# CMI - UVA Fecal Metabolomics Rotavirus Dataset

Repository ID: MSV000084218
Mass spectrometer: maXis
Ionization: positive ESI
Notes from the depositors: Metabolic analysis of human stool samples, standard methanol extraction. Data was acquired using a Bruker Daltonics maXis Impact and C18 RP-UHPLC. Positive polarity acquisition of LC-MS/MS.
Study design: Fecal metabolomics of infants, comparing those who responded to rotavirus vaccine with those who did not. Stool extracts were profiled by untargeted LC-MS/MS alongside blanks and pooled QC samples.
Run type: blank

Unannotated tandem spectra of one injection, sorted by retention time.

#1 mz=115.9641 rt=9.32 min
# strong (over 33%)
115.9654
# medium (8 to 33%)
97.1016,102.9431,97.0660
# weak (up to 8%)
98.9426

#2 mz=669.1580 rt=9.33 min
# strong (over 33%)
355.0755,225.0421,299.0612,285.0036,356.0725,250.9699,223.0685,371.1034,281.0479
# medium (8 to 33%)
224.0726,226.0362,429.0931,99.0452,267.9993,359.0299,268.9772,430.0956,371.1250,351.1562,203.0937,169.0524,228.0235,327.1191,357.0953,410.0571,266.9929,297.0727,299.1173,423.1942,209.0059,210.9921,283.0286,192.9820,373.0828,137.0988,154.9556

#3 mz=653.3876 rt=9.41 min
# strong (over 33%)
653.3866
# medium (8 to 33%)
109.1050,153.0040,651.2108
# weak (up to 8%)
274.0614,132.0030,175.1134,323.1584,267.2722,304.2319,119.0104,319.1482,91.0602,129.9734,165.0932,557.2055,650.6697,123.0436,125.0527,223.9962,251.1280,157.0965,190.8996,225.0420,331.1334,596.9349,288.0210,191.9130,105.0682,112.0872,135.1170,321.2097,650.4354,151.0713,168.9926,220.9987

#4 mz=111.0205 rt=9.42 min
# strong (over 33%)
97.0098,106.0149,88.0047
# medium (8 to 33%)
107.0117,98.0072,109.0188,78.9989,100.0115
# weak (up to 8%)
89.0029,101.0109,88.0415

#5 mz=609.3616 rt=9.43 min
# strong (over 33%)
609.3606
# weak (up to 8%)
356.0690,355.0657,155.0307,371.2397,282.2801,99.0497,367.2073,101.0610,227.1207,329.3326,371.1086,332.3183,157.0916,375.1598,547.2992,607.3196,343.2565,410.9212,132.1042,167.0599,113.0626,163.9073,227.0244,266.9999,83.0815,111.0768,218.8364,223.0674,248.9903,272.1812,341.1561,285.0093,327.1403,564.3585,100.0495

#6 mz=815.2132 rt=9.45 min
# strong (over 33%)
355.0724,239.0951,299.0625
# medium (8 to 33%)
359.0273,357.0675,167.0568,300.0635,356.0689,429.0926,301.0595,281.0509,285.0119,149.0451,729.9672,221.0859,415.0375,373.0820,503.1068,267.0000,91.0576,431.0869,416.0362,375.0836,225.0457
# weak (up to 8%)
223.0687,241.0939,295.1032,358.0732,268.9815,207.0323,360.0223,265.0177,430.0953,341.0294,374.0802,226.0430

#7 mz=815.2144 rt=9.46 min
# strong (over 33%)
355.0718,299.0630,239.0960,356.0694
# medium (8 to 33%)
167.0556,429.0915,357.0715,225.0424,149.0454,359.0305,285.0122,301.0617,281.0511,300.0631,503.1116,373.0836,415.0405,240.0957,266.9973
# weak (up to 8%)
147.0668,344.9767,226.0446,221.0854,416.0364,430.0930,91.0594,360.0334,729.9730,303.0204,207.0338,286.0192,268.9780,358.0701,418.9946,504.1096,326.9665

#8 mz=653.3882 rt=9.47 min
# strong (over 33%)
653.3863
# medium (8 to 33%)
95.0853,595.3146,205.9946,209.0796,124.0803,124.0487,191.9915,136.1193,177.0890,106.9255,233.1508,637.0906,430.0839
# weak (up to 8%)
122.9531,147.0425,210.8690,296.9212,407.2926,141.0785,153.0027,190.9035,232.8681,279.0997,305.1089,571.8895,650.4781,234.1974,340.0545,408.2887,171.0201,179.1060,89.0519,158.0152,205.1224,246.8411

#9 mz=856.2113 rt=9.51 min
# strong (over 33%)
299.0634,357.0694,373.0990,225.0438,372.1031,285.0074,371.1013,300.0654,374.1030,447.1233,856.2021,355.0708,301.0576,287.0080,286.0114
# medium (8 to 33%)
223.0654,359.0300,267.0036,226.0435,431.0894,207.0327,361.0289,356.0750,281.0537,268.9827,358.0708,430.0886,446.1261,227.0427,432.0905,239.0948,297.0862,283.0426,360.0236,298.0889,91.0559

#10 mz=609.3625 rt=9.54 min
# strong (over 33%)
609.3623
# medium (8 to 33%)
355.0732
# weak (up to 8%)
253.1072,371.1061,483.9453,309.3105,403.1827,343.1656,273.2675,138.0481,213.0158,371.9209,441.2474,498.2352,223.0303,267.1189,384.9948,563.5411,123.0389,141.0501,171.0230,123.0802,108.0494,170.0484,232.0781,268.0963,301.1112,181.8705,272.1546,293.1367,153.0078,177.1163,266.9967,324.9857,355.3300,554.6557

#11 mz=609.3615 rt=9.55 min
# strong (over 33%)
609.3630
# weak (up to 8%)
181.0828,227.1280,251.1309,607.5978,563.5619,285.0137,106.0726,133.9748,141.0961,225.0428,227.0966,91.0540,121.0585,137.1381,282.8469,97.0652,205.1181,606.5675,250.8553,268.9828,281.1052,281.2776,155.1111,211.0936,525.9963,111.0837,177.0903,310.3351,329.3395,200.0985,159.1212,269.1197,367.1642,270.9933,553.8287

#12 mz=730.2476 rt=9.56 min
# strong (over 33%)
371.1044,225.0423,429.0944,299.0600,285.0125,268.9829
# medium (8 to 33%)
195.0043,355.0515,430.0892,300.0626,207.0299,356.0749,223.0627,250.9767,445.1123,251.0972,195.0820,81.0699,226.0472,685.4363,191.0079,209.0063,359.0255,147.0719,199.0400,266.9975,265.0177,266.0247,291.2219,373.0808,374.0805,448.0985,232.1132,165.1149,491.2361,301.0598

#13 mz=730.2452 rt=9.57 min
# strong (over 33%)
371.1034,429.0938,225.0473,285.0113,355.0746,299.0677,372.1038,431.0929
# medium (8 to 33%)
445.1306,239.0961,356.0713,361.0226,266.9977,268.9762,430.1028,446.1183,209.0122,149.0457,241.0930,207.0390,301.0678,300.0618,373.1013,400.9787,123.0462,92.0546,251.9884,357.0666,195.0014,226.0432,244.1786,304.0172,167.0594,265.1452,268.0019,324.9843

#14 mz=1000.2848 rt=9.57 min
# strong (over 33%)
371.1031,299.0644,355.0714,285.0096,225.0439,445.1217,359.0259
# medium (8 to 33%)
429.0909,373.1025,372.1000,446.1155,301.0616,223.0672,503.1083,167.0553,281.0536,360.0274,356.0713,297.0807,447.1243,207.0335,239.1003,283.0401,286.0007,357.0685,149.0455,374.0966,265.0222,341.0210,303.0190,266.9973
# weak (up to 8%)
226.0455,300.0635,267.9955,342.9877,250.9654

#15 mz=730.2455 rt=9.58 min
# strong (over 33%)
355.0707,371.1014,429.0898,225.0440,430.0919,299.0635,223.0638
# medium (8 to 33%)
359.0245,239.0935,373.1027,445.1196,300.0639,226.0415,372.1055,446.1250,267.0024,167.0535,297.0942,286.0070,432.0904,207.0328,356.0644,447.1278,360.0291,149.0449,342.9848,91.0597,303.0228,268.9777,357.0693,195.0054,265.0204,431.0802,496.4066,285.0105,361.0192

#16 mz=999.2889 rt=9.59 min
# strong (over 33%)
371.1028,355.0706,299.0615,285.0121
# medium (8 to 33%)
445.1221,429.0906,225.0424,359.0316,300.0611,223.0638,373.0991,446.1193,372.1042,267.0033,281.0515,356.0696,268.9791,268.0014,147.0670,209.0115,301.0645,360.0297,504.1147,297.0834,239.0962,286.0136,430.0897,226.0466,341.0159
# weak (up to 8%)
91.0578,342.0232,503.1068,447.1333,224.0662,221.0836,431.0937

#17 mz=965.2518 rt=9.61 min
# strong (over 33%)
299.0610,149.0456,429.0924,225.0446,239.0958,355.0702,167.0565,359.0310,503.1106,430.0905
# medium (8 to 33%)
300.0622,147.0681,281.0539,240.0963,357.0746,221.0855,285.0060,344.9763,283.0305,207.0337,301.0559,415.0346,295.1053,504.1337,241.0954,359.0630,229.0193,324.9901,93.0549,400.9888,265.0255,369.1310,431.0824,123.0376,227.0409,489.0598

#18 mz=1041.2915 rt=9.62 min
# strong (over 33%)
355.0718,299.0604,371.1052,445.1230,285.0121,359.0258,429.0880,356.0735,223.0654
# medium (8 to 33%)
225.0424,372.1056,167.0553,266.9977,341.0189,281.0506,360.0310,430.0897,503.1111,239.0965,504.1104,268.9758,295.1031,240.0979,373.1015,149.0467,505.1055,357.0679,431.0736,301.0627,344.9775,325.9936,286.0121,361.0288,446.1256,326.9703,432.0908

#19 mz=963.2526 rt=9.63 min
# strong (over 33%)
299.0639,239.0978,225.0442,429.0894,355.0721,359.0321,149.0459
# medium (8 to 33%)
285.0126,503.1078,300.0621,356.0737,430.0966,431.0800,167.0559,281.0539,360.0352,415.0364,267.0049,504.1100,240.0960,301.0633,505.1054,506.1065,344.9741,295.1013,357.0634,147.0671,91.0580,207.0325,227.0247,241.0999
# weak (up to 8%)
268.9922,326.9649,372.1081,369.1335,208.0343

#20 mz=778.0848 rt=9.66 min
# strong (over 33%)
693.9942
# medium (8 to 33%)
736.0364,694.9965
# weak (up to 8%)
225.9328,737.0441,561.9720,541.9657,243.9423,429.9478,245.9385,605.5537,778.0842,246.9214,162.9627,164.9608,371.0969

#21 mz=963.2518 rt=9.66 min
# strong (over 33%)
299.0631,225.0441,167.0552,239.0977,355.0729,429.0895,149.0452,359.0287
# medium (8 to 33%)
300.0627,503.1053,266.9988,295.1088,281.0536,91.0582,240.0996,285.0107,301.0585,344.9761,430.0894,326.9768,268.9824,356.0734,286.0119,415.0378,357.0753,313.1152,324.9890,361.0235,343.0005,265.0208,248.9884,223.0853,431.0852,221.0896,226.0467,504.1263

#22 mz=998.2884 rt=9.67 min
# strong (over 33%)
371.1003,299.0630,355.0701,285.0104,359.0302,445.1227,429.0893,225.0436
# medium (8 to 33%)
281.0518,266.9982,372.1020,356.0715,373.1035,268.9804,300.0648,357.0678,430.0937,223.0648,167.0558,446.1205,297.0812,149.0450,301.0609,431.0861,286.0125,283.0356,503.1098,360.0339,226.0440,207.0322,239.0958,268.0023
# weak (up to 8%)
361.0241,282.0555,91.0582,504.1081

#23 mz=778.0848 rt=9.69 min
# strong (over 33%)
693.9919
# medium (8 to 33%)
695.0024,243.9421,736.0353,449.9601
# weak (up to 8%)
696.0072,246.9240,297.9273,561.9728,541.9703,429.9538,223.9367,225.9313,409.9482,445.1170,737.0381,317.9387,371.1092,235.9723,693.8954,152.0807,244.9226,248.9117,469.9626,180.9713,327.9733,337.9427,299.0682

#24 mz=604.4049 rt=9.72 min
# strong (over 33%)
604.4037
# medium (8 to 33%)
213.0018,89.0603,229.0058,233.1932,602.4990,163.1094,177.1113,203.8798,197.0770,601.5179,447.2658,271.1240,150.1281,277.2253,297.1756,243.1110,264.1109,133.1043,150.0668,123.1141,103.1234,121.0650,134.0887,197.9744,135.1083,214.9770,123.0396,94.0723,205.0986,313.7296
# weak (up to 8%)
123.0807,162.0815,231.0151,524.6845,447.2300

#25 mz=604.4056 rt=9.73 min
# strong (over 33%)
604.4122
# medium (8 to 33%)
277.2210,205.1086,133.0865,197.0105,166.0819,209.1163,155.0383,177.1288,601.4878,194.9949,109.0655,191.1060,147.0515,175.0969,267.1227,293.1358,211.9865,301.0826,233.2265,76.9295,125.1320,139.0754,196.9790,207.0335,278.2239,301.8856,371.2226,154.9996,190.9995,269.1335,277.7962,307.2662,95.0492,149.0927,219.1185

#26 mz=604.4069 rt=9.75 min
# strong (over 33%)
604.4054,447.2547,559.3816,147.0815,123.0457,97.0640,205.1113
# medium (8 to 33%)
601.4904,256.1019,272.0930,437.0555,133.1031,256.0254,277.2199,199.0041,325.3265,157.0601,227.0743,133.0838,190.1322,359.1624,436.2103,121.0629,291.0095,129.9910,141.0890,230.1232,257.8891,285.0283,544.0002,235.1342,344.8955,84.0780,324.0804,496.6783,109.1024

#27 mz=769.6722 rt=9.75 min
# strong (over 33%)
769.6755,229.0038,194.9962,197.0118,179.0010,180.9863,210.9887
# medium (8 to 33%)
198.9938,83.0850,164.9845,147.0841,232.9984,98.1048,179.0731,197.9937,190.9030,101.0546,437.2243,183.0420,267.1187,144.9924,123.0821,299.2567,215.9859,297.7371,165.0915,205.0170,214.9837,223.0622,247.0001,578.5570,389.2696,441.9763,151.0236,224.0924,182.9862

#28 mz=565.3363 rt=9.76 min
# strong (over 33%)
565.3338
# weak (up to 8%)
453.2108,308.2959,562.3889,243.0836,267.1317,282.2761,309.3298,327.9854,393.1146,300.3683,179.0669,97.1015,297.0488,297.2917,85.0692,151.9788,155.0323,230.0263,239.0859,497.4254,111.0823,108.9216,256.1295,307.1115,338.7668,166.9751,123.1142,287.1506,309.2524,315.1374,215.0262,385.1064,559.1160,91.0585,227.1245

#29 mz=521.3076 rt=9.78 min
# strong (over 33%)
521.3112
# medium (8 to 33%)
299.0625,225.0424,300.0667,223.0662,415.0316
# weak (up to 8%)
190.9006,224.0594,167.0522,226.0469,119.0835,352.1864,355.9388,149.0432,123.0423,327.9729,519.4451,281.0529,188.0227,315.1480,345.0167,223.0318,203.1461,301.0599,417.0648,150.0486,179.0651,440.8489,86.0993,198.8529,242.8333,375.8822,99.0406,177.0183,185.0472,405.1728

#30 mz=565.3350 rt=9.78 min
# strong (over 33%)
565.3360
# weak (up to 8%)
282.2809,311.3104,562.3828,233.8994,299.2971,310.3181,175.1075,183.0642,271.0454,563.2564,202.9028,563.3743,97.1005,179.1529,308.2810,85.1019,278.1445,100.9542,123.0384,124.0880,130.0699,253.0778,463.4071,394.2574,533.3351,151.1520,257.1525,272.9922,95.0870,123.0767,239.0491,324.3406,446.0602,517.9833,115.0592

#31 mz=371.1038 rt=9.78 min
# strong (over 33%)
355.0670,285.0124,268.9894
# medium (8 to 33%)
268.0023,286.0146,91.0588,266.9968,299.0641,287.0092,357.0627,190.9091,179.0704,231.0519,351.0910,208.9123,121.0623,175.1461,303.0335,349.9691,137.0579,242.9466,304.9982,181.1207,203.0009,240.9503,261.0168,170.0154,256.1183,300.0828,92.0626,123.0793,230.0685,117.0299,120.0885,195.1043,282.0501

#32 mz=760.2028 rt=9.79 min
# strong (over 33%)
371.1004,225.0432,299.0628,355.0748,223.0645,285.0128,297.0842
# medium (8 to 33%)
207.0315,359.0332,281.0546,357.0684,429.0837,356.0719,372.1037,446.1234,195.0025,447.1024,286.0157,300.0617,267.0071,227.0332,224.0592,430.0961,282.0545,268.9874,722.0259,226.0443,147.0805,250.9854,373.0837,137.0607,284.0326,431.0807,358.0692,208.0320,303.0229

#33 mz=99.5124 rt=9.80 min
# strong (over 33%)
97.0092
# medium (8 to 33%)
88.0052,98.0042,86.9422

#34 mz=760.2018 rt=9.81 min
# strong (over 33%)
371.1025,223.0659,299.0614,355.0712,225.0443
# medium (8 to 33%)
373.0997,429.0872,267.0017,281.0511,445.1203,297.0863,356.0700,207.0295,301.0668,372.1012,283.0327,359.0314,285.0128,300.0697,195.0077,227.0241,374.1050,431.0899,298.0875,147.0826,430.0884
# weak (up to 8%)
266.0220,209.0108,282.0522,359.0800,248.9911,265.0186,341.0128,224.0620,286.0113,358.0710

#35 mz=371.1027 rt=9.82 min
# strong (over 33%)
355.0731,356.0747,285.0141
# medium (8 to 33%)
299.0645,286.0141,268.9764,266.9958,287.0120,305.0198,357.0771,270.9541,369.2847,105.0729,267.1343,301.0458,279.2376,255.1250,227.0440
# weak (up to 8%)
84.0794,159.9668,300.0623,336.9679,91.0576,269.9806,318.9537,339.0391,130.1584,156.1121,169.0367,109.1002,145.0681,283.1148,202.0462,254.1323,214.9304,93.0758

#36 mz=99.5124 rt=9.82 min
# strong (over 33%)
97.0098,88.0047,98.0060

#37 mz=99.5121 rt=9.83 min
# strong (over 33%)
97.0101,98.0081
# medium (8 to 33%)
88.0040,88.0873,78.9933,82.9347,82.0639,97.9547
# weak (up to 8%)
75.9452,79.9955

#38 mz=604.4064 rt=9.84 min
# strong (over 33%)
604.4113
# medium (8 to 33%)
221.1393,197.0827,177.1112,281.1609,146.0598,277.2167,560.3884,118.0727,381.1958,152.0766,233.2076,247.9498,278.9117,275.2338,91.0527,111.0774,565.0236,370.0203,207.0967,434.7921,205.1086,242.8520,270.8924,457.2681,123.0808,268.0026,309.0880,177.0167,229.0040,231.0024,287.0485,306.8181,574.5248,111.8982,191.8769

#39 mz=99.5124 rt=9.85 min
# strong (over 33%)
97.0090
# medium (8 to 33%)
98.0080,88.0047
# weak (up to 8%)
92.9510,88.9991

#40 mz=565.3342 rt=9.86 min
# strong (over 33%)
565.3346
# medium (8 to 33%)
310.3146,282.2796
# weak (up to 8%)
299.3051,309.3261,146.9411,267.1206,281.2899,519.3369,536.3373,154.1721,223.0714,227.7885,327.3452,188.0851,453.2140,190.9042,491.9939,563.4374,161.0689,229.1083,97.0861,99.0123,132.1010,442.7184,195.9970,517.3681,238.8792,115.0786,192.9478,258.1497,270.0173,287.1497,291.1589,435.3191,233.8998
